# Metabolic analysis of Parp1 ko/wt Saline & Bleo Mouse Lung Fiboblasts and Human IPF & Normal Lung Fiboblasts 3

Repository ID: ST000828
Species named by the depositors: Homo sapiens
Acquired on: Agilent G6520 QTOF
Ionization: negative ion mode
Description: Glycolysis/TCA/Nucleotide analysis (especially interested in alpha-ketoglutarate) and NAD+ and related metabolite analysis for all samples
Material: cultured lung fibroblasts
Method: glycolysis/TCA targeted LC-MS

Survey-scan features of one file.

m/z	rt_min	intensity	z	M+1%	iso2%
805.986	0.33	1.5e5	1	17	2
1040.039	0.33	9.9e4	1	28	5
727.993	0.33	3.2e4	1	15	2
581.956	0.33	6.8e3	-	-	-
151.054	0.33	5.4e3	-	-	-
305.247	0.33	2.4e3	-	-	-
897.017	0.33	2.2e3	-	-	-
978.981	0.33	2.1e3	-	-	-
481.962	0.33	1.9e3	-	-	-
828.990	0.33	1.9e3	-	-	-
357.929	0.33	1.8e3	-	-	-
1176.235	0.33	1.7e3	1	32	-
303.231	0.33	1.4e3	-	-	-
603.959	0.33	1.3e3	-	-	-
693.964	0.46	1.3e3	-	-	-
176.989	0.48	1.2e3	-	-	-
223.024	0.59	1.4e3	-	-	-
151.052	0.59	1.4e3	-	-	-
121.033	0.61	1.4e3	-	-	-
239.058	0.73	1.1e3	-	-	-
940.997	0.81	2.3e3	-	-	-
253.216	0.81	2.1e3	-	-	-
996.011	0.83	3.1e5	1	24	5
805.985	0.83	1.5e5	1	16	2
1040.038	0.83	1.1e5	1	26	5
727.993	0.83	3.7e4	1	14	3
982.994	0.83	2.6e4	1	19	-
705.990	0.83	2.4e4	-	-	-
966.996	0.83	2.3e4	1	20	5
896.016	0.83	1.6e4	1	19	-
261.058	0.83	1.1e4	-	-	-
827.984	0.83	1.1e4	1	15	-
581.958	0.83	8.0e3	-	-	-
151.055	0.83	6.9e3	-	-	-
1176.231	0.83	3.9e3	1	36	-
978.975	0.83	2.8e3	-	-	-
796.023	0.83	2.7e3	-	-	-
305.248	0.83	2.4e3	-	-	-
693.971	0.83	2.2e3	-	-	-
357.930	0.83	2.1e3	-	-	-
1046.004	0.83	2.1e3	-	-	-
242.175	0.83	1.8e3	-	-	-
1008.004	0.83	1.8e3	-	-	-
481.963	0.83	1.7e3	-	-	-
303.232	0.83	1.4e3	-	-	-
469.945	0.83	1.3e3	-	-	-
305.015	0.83	1.1e3	-	-	-
121.034	0.86	1.4e3	-	-	-
263.053	1.12	1.6e3	-	-	-
256.235	1.29	2.4e3	-	-	-
223.023	1.31	1.2e3	-	-	-
121.032	1.41	1.4e3	-	-	-
176.988	1.46	1.1e3	-	-	-
223.023	1.64	1.2e3	-	-	-
426.357	1.66	4.7e3	1	26	11
242.177	1.66	2.4e3	-	-	-
208.070	1.66	1.6e3	-	-	-
393.275	1.66	1.3e3	-	-	-
129.091	1.66	1.2e3	-	-	-
402.313	1.67	3.6e3	1	22	47
417.320	1.67	2.3e3	1	32	-
336.325	1.67	1.3e3	1	30	-
409.308	1.69	1.1e3	-	-	-
217.001	1.79	3.1e3	-	-	-
274.050	1.79	1.8e3	-	-	-
274.052	1.80	1.6e3	-	-	-
345.088	1.80	1.6e3	-	-	-
248.043	1.82	2.2e3	-	-	-
176.044	1.84	2.2e3	-	-	-
271.084	1.84	1.2e3	-	-	-
402.312	1.89	4.3e3	1	29	-
627.558	1.90	1.6e3	-	-	-
959.986	1.90	1.2e3	-	-	-
1062.019	1.92	1.7e3	1	30	-
437.301	1.92	1.6e3	-	-	-
599.527	1.94	3.7e3	1	43	41
154.946	1.94	2.3e3	-	-	-
571.497	1.94	2.1e3	1	53	44
404.306	1.95	1.6e3	-	-	-
780.026	1.99	1.2e3	-	-	-
371.062	2.00	1.6e3	-	-	-
396.344	2.00	1.2e3	-	-	-
366.335	2.04	2.5e3	-	-	-
623.572	2.04	1.4e3	1	54	-
171.101	2.05	1.3e3	-	-	-
428.354	2.05	1.1e3	-	-	-
417.320	2.07	5.2e3	-	-	-
807.995	2.07	1.1e3	-	-	-
150.009	2.10	1.3e3	-	-	-
428.346	2.10	1.2e3	-	-	-
426.357	2.14	1.1e4	1	31	-
336.326	2.14	9.1e3	-	-	-
193.054	2.14	1.1e3	-	-	-
59.014	2.19	4.8e3	-	-	-
337.329	2.20	2.5e3	-	-	-
242.175	2.22	4.8e3	-	-	-
371.064	2.22	2.8e3	-	-	-
418.323	2.22	1.5e3	-	-	-
205.159	2.22	1.3e3	-	-	-
121.030	2.22	1.3e3	-	-	-
253.090	2.22	1.1e3	-	-	-
297.046	2.24	1.0e4	-	-	-
224.028	2.25	8.4e3	-	-	-
316.076	2.25	1.7e3	-	-	-
461.346	2.25	1.2e3	-	-	-
298.047	2.27	3.7e3	-	-	-
299.037	2.27	2.1e3	-	-	-
242.058	2.27	1.6e3	-	-	-
165.040	2.28	4.2e4	1	15	9
313.077	2.28	3.8e4	1	28	19
149.009	2.28	9.0e3	-	-	-
239.059	2.30	5.6e4	1	24	15
223.027	2.30	3.8e4	-	-	-
91.021	2.33	7.7e3	-	-	-
225.026	2.33	5.3e3	-	-	-
171.137	2.37	1.6e3	-	-	-
372.302	2.40	1.8e3	1	26	45
404.306	2.40	1.7e3	-	-	-
116.969	2.42	1.8e3	-	-	-
393.276	2.42	1.7e3	-	-	-
959.974	2.43	3.8e3	-	-	-
437.301	2.43	1.6e3	-	-	-
757.981	2.43	1.3e3	-	-	-
176.991	2.43	1.2e3	-	-	-
390.828	2.43	1.1e3	-	-	-
941.003	2.45	3.2e3	-	-	-
856.980	2.45	2.7e3	-	-	-
152.931	2.47	1.5e3	-	-	-
305.248	2.48	1.3e3	-	-	-
955.972	2.50	4.0e5	1	19	33
119.036	2.50	2.6e5	1	7	-
855.976	2.50	1.3e4	-	-	-
940.000	2.50	1.3e4	-	-	-
581.957	2.50	3.8e3	-	-	-
715.972	2.50	2.5e3	-	-	-
884.005	2.50	1.3e3	-	-	-
357.932	2.50	1.2e3	-	-	-
857.975	2.52	4.0e3	-	-	-
755.983	2.52	3.3e3	1	19	-
150.933	2.52	2.0e3	-	-	-
1008.000	2.52	1.4e3	-	-	-
357.928	2.52	1.2e3	-	-	-
248.041	2.52	1.1e3	-	-	-
116.928	2.53	1.2e4	1	11	5
983.994	2.53	3.1e3	-	-	-
249.037	2.53	2.7e3	-	-	-
338.247	2.53	2.3e3	-	-	-
1005.970	2.53	2.2e3	1	30	-
693.971	2.53	1.9e3	-	-	-
768.530	2.53	1.7e3	1	43	50
796.021	2.53	1.4e3	-	-	-
367.228	2.55	1.3e3	-	-	-
409.311	2.57	4.3e4	1	35	5
313.078	2.57	4.3e3	-	-	-
369.242	2.57	1.5e3	-	-	-
426.358	2.57	1.3e3	-	-	-
211.134	2.58	4.7e3	1	17	-
135.894	2.58	4.3e3	-	-	-
233.154	2.58	3.0e3	-	-	-
235.181	2.58	2.9e3	-	-	-
136.891	2.60	1.1e4	-	-	-
132.899	2.60	1.6e3	-	-	-
137.891	2.60	1.4e3	-	-	-
121.034	2.60	1.2e3	-	-	-
134.894	2.62	3.0e4	-	-	-
129.091	2.62	1.1e3	-	-	-
996.011	2.65	2.1e5	1	21	4
727.992	2.65	1.8e4	1	14	-
982.994	2.65	1.4e4	-	-	-
966.996	2.65	1.3e4	1	20	5
896.016	2.65	8.4e3	1	19	-
827.985	2.65	5.6e3	-	-	-
171.137	2.65	2.1e3	-	-	-
1176.232	2.65	1.5e3	-	-	-
1046.007	2.65	1.3e3	-	-	-
176.990	2.65	1.2e3	-	-	-
603.964	2.65	1.1e3	-	-	-
481.962	2.65	1.1e3	-	-	-
116.971	2.68	1.4e3	-	-	-
194.905	2.70	2.8e3	-	-	-
121.034	2.87	1.4e3	-	-	-
227.201	2.88	1.8e3	-	-	-
176.043	2.90	1.5e3	-	-	-
256.234	2.93	1.9e3	-	-	-
217.003	3.01	2.8e3	-	-	-
256.236	3.10	2.5e3	-	-	-
129.091	3.13	1.3e3	-	-	-
143.105	3.16	1.6e3	-	-	-
128.035	3.16	1.6e3	-	-	-
263.053	3.25	1.8e3	-	-	-
421.225	3.28	4.6e4	1	24	8
121.032	3.36	1.3e3	-	-	-
293.178	3.40	1.7e3	1	25	-
274.050	3.48	1.3e3	-	-	-
250.143	3.49	1.2e3	-	-	-
171.135	3.54	1.4e3	-	-	-
653.299	3.54	1.2e3	1	38	-
265.147	3.61	3.2e3	1	18	-
325.183	3.63	1.1e3	-	-	-
215.032	3.69	1.2e3	-	-	-
